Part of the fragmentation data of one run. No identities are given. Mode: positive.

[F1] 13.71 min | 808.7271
MZ	I [%]
808.7277	100
575.0134	6
527.4553	66
372.1615	9
371.1584	7
216.9233	10
156.1746	9
93.9000	6
80.9485	8

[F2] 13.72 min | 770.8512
MZ	I [%]
371.1626	28
307.7813	5
303.3406	11
303.3081	7
293.6775	6
226.9514	100
201.7873	5
158.9643	56
129.9875	14
90.9771	61
74.0971	10

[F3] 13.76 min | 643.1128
MZ	I [%]
618.3181	4
439.1492	13
377.7276	4
371.2155	4
371.1627	100
355.1516	8
311.1266	4
303.3248	5
228.0555	3
218.8474	11
203.1508	3
158.9640	4
90.9771	12
74.0971	5

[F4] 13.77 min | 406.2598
MZ	I [%]
303.3200	7
257.0421	4
253.2415	6
253.2139	46
226.0233	4
216.9761	27
216.9505	8
74.0970	100
65.9719	4
57.0707	8

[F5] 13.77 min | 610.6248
MZ	I [%]
299.3060	18
282.2792	100
281.2965	22
236.0117	4
172.0903	5
74.0972	23

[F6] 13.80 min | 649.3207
MZ	I [%]
649.3235	100
529.3700	28
303.3416	5
265.1029	4
218.1573	12
218.1318	8
213.1573	4
142.9386	5
120.9025	4
91.9340	4
74.0971	5
65.8964	3
55.9011	4

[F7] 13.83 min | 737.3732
MZ	I [%]
737.3730	100
617.4223	20
303.3384	3
81.9281	6
79.9245	3
74.0968	15
65.8921	3

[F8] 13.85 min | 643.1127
MZ	I [%]
439.1483	11
371.1630	100
355.1519	10
266.7177	3
222.0851	7
90.9769	11
74.0968	6
72.9850	4
60.9030	3
57.0705	4

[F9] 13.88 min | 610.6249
MZ	I [%]
593.1024	4
562.3496	5
537.5346	5
299.3056	19
282.2791	100
281.2950	22
155.9766	4
74.0971	20
55.0194	4

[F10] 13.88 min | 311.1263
MZ	I [%]
311.1261	47
303.3331	10
216.9141	37
142.9385	100
88.9863	4
71.0066	5

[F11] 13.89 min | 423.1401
MZ	I [%]
396.1786	3
355.1524	100
303.3191	3
226.9511	4
218.9200	6
217.1509	12
158.9644	10
142.9386	31
129.9874	2
90.9772	27
82.9454	25
74.0968	3

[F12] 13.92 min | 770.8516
MZ	I [%]
439.1563	5
416.3721	6
371.1626	19
362.9258	11
355.1523	15
344.0744	6
303.3241	10
265.9618	6
255.9318	6
226.9517	100
216.9223	5
158.9642	59
129.9876	10
90.9773	70

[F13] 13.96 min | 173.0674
MZ	I [%]
167.9511	7
150.0142	5
149.9405	100
131.9300	54
128.9511	3
128.1436	3
122.0195	4
118.0353	4
108.9142	5
100.1125	5
100.0248	8
90.9038	60
82.0144	3

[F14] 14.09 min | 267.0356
MZ	I [%]
267.0352	24
265.0202	27
252.9835	25
248.9856	10
229.0013	43
211.0272	9
91.0579	100
73.0475	90
57.0707	9

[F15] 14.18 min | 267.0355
MZ	I [%]
267.0355	22
265.0205	19
252.9831	23
251.0052	8
248.9895	4
247.0121	6
229.0017	35
227.0223	12
225.0427	6
211.0276	6
114.0734	4
91.0579	98
73.0474	100
61.0110	3

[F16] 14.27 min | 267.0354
MZ	I [%]
267.0351	21
265.0197	22
252.9834	27
251.0040	8
248.9888	4
247.0128	7
229.0016	36
227.0221	12
225.0428	6
219.8021	3
211.0275	6
114.0736	4
91.0579	90
73.0474	100

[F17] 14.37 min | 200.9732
MZ	I [%]
190.9891	11
162.9936	3
128.1435	100
100.1123	3
84.9600	4
72.0813	3

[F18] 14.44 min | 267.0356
MZ	I [%]
267.0351	19
265.0199	24
252.9835	26
251.0031	9
248.9902	5
247.0112	6
229.0017	31
227.0227	8
225.0423	5
211.0273	5
114.0736	5
91.0579	93
73.0474	100
61.0111	3

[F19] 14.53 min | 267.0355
MZ	I [%]
267.0351	22
265.0196	21
252.9835	29
251.0044	7
250.9705	3
248.9894	5
247.0118	6
229.0017	36
227.0225	11
225.0424	6
211.0271	4
114.0735	4
91.0579	97
73.0474	100

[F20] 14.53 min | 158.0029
MZ	I [%]
148.0186	5
130.0079	2
125.0027	100
116.0710	4
113.0602	4
106.9923	41
100.0760	3
97.0081	33
78.9976	17
74.0606	3
72.0815	4
63.0029	3

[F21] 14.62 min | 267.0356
MZ	I [%]
267.0350	17
265.0198	19
252.9838	28
251.0041	6
248.9886	5
247.0138	4
229.0014	31
227.0224	13
225.0438	6
211.0280	7
114.0736	6
91.0579	82
73.0475	100
61.0112	4

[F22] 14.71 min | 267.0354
MZ	I [%]
267.0351	21
265.0197	23
252.9834	28
251.0039	9
248.9893	5
247.0119	6
229.0018	39
227.0228	11
225.0427	5
211.0278	6
114.0733	3
91.0579	97
75.0266	3
73.0475	100

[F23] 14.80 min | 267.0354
MZ	I [%]
267.0353	22
265.0197	21
252.9832	25
251.0046	7
248.9906	3
247.0135	6
229.0017	36
227.0223	10
225.0424	6
211.0266	5
114.0737	4
91.0579	90
75.0268	3
73.0474	100

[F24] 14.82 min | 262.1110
MZ	I [%]
239.0951	100
221.0845	10
195.1834	6
91.0578	50
80.0573	6
73.0475	41

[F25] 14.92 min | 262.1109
MZ	I [%]
239.0951	100
221.0846	11
99.9754	6
91.0578	48
73.0475	48
65.0609	6

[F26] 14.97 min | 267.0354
MZ	I [%]
267.0352	25
265.0198	21
252.9835	29
251.0044	8
248.9877	4
247.0128	6
229.0015	37
227.0227	11
225.0426	6
223.0267	3
211.0273	6
114.0737	5
91.0579	96
73.0474	100

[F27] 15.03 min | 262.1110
MZ	I [%]
239.0951	100
221.0845	6
197.9197	6
97.0668	5
91.0579	45
73.0474	45

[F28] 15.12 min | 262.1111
MZ	I [%]
239.0954	100
221.0840	9
101.0237	6
91.0579	60
82.9818	6
77.9882	5
73.0475	44

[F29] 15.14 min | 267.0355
MZ	I [%]
267.0352	24
265.0196	22
252.9832	26
251.0051	9
248.9890	5
247.0126	6
240.9452	4
229.0015	36
227.0225	11
225.0424	7
211.0269	6
114.0736	5
91.0579	94
73.0474	100

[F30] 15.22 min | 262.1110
MZ	I [%]
247.2088	6
239.0951	100
166.9282	6
91.0579	52
73.0474	47

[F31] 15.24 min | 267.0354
MZ	I [%]
267.0353	21
265.0194	21
252.9831	26
251.0049	8
250.9702	4
248.9871	5
247.0135	6
229.0017	38
227.0222	11
225.0427	6
211.0269	6
114.0736	5
91.0579	96
73.0475	100

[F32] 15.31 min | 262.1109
MZ	I [%]
239.0949	100
221.0837	9
98.0241	6
91.0579	62
73.0473	53

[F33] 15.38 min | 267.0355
MZ	I [%]
267.0350	20
265.0197	21
252.9833	27
251.0042	7
248.9894	4
247.0126	6
240.9468	3
229.0016	39
227.0224	11
225.0426	7
211.0272	6
114.0736	5
91.0579	92
73.0474	100

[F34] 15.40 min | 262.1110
MZ	I [%]
239.0952	100
221.0848	12
91.0579	54
73.0475	45

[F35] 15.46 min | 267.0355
MZ	I [%]
267.0350	21
265.0196	22
252.9835	26
251.0047	7
250.9693	3
248.9877	6
247.0129	6
229.0017	37
227.0226	12
225.0429	4
211.0265	5
114.0737	5
91.0579	90
73.0474	100

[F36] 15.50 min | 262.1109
MZ	I [%]
239.0952	100
221.0833	13
91.0579	58
73.0474	42
51.0312	5

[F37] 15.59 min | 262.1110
MZ	I [%]
239.0952	100
221.0845	10
184.9985	5
176.9326	5
126.0081	5
91.0581	53
73.0475	42

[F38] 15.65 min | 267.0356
MZ	I [%]
267.0352	20
265.0197	20
252.9837	27
251.0031	7
248.9883	5
247.0123	6
229.0016	35
227.0227	11
225.0429	6
219.7965	3
211.0272	6
114.0736	4
91.0579	86
73.0475	100

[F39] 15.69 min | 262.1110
MZ	I [%]
253.0586	5
239.0950	100
221.0831	6
193.0325	5
91.0578	57
73.0475	45

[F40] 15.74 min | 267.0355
MZ	I [%]
267.0352	23
265.0198	22
252.9833	28
251.0050	7
248.9882	4
247.0118	6
229.0017	37
227.0224	11
225.0424	6
211.0269	7
114.0738	3
91.0579	89
75.0267	3
73.0474	100

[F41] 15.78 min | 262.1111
MZ	I [%]
244.0048	5
239.0952	100
221.0845	8
118.8819	4
91.0579	45
89.8944	5
73.0474	43

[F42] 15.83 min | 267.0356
MZ	I [%]
267.0349	21
265.0197	24
252.9835	28
251.0043	9
248.9884	5
247.0135	5
229.0015	37
227.0222	12
225.0432	6
211.0272	6
114.0738	4
91.0579	91
73.0474	100
61.0111	3

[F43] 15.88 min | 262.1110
MZ	I [%]
239.0951	100
221.0840	14
206.8994	6
116.0535	8
91.0579	52
73.0475	46
52.9042	5

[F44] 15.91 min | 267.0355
MZ	I [%]
267.0350	20
265.0198	22
252.9835	26
251.0049	7
248.9878	5
247.0121	7
229.0016	37
227.0223	12
225.0428	6
211.0274	6
192.9831	3
114.0737	4
91.0579	90
73.0475	100

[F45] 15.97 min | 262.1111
MZ	I [%]
239.1219	5
239.0955	100
221.0851	11
98.0963	6
91.0581	48
82.9219	5
73.0475	49

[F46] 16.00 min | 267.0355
MZ	I [%]
267.0351	21
265.0199	22
252.9834	27
251.0044	8
248.9898	4
247.0129	6
240.9459	4
229.0017	37
227.0225	11
225.0430	6
211.0274	5
114.0736	4
91.0579	90
73.0475	100

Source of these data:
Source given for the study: environmental samples
Instrument: Q Exactive HF
Preparation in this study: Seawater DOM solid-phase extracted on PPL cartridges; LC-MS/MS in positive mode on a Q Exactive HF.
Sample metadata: method: LC-MS/MS positive mode, Q Exactive HF; material: seawater dissolved organic matter; extract: PPL solid-phase extraction; setting: incubation experiment E1
Study: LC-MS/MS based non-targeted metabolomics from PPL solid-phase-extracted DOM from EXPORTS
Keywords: DOM, LC-MS/MS
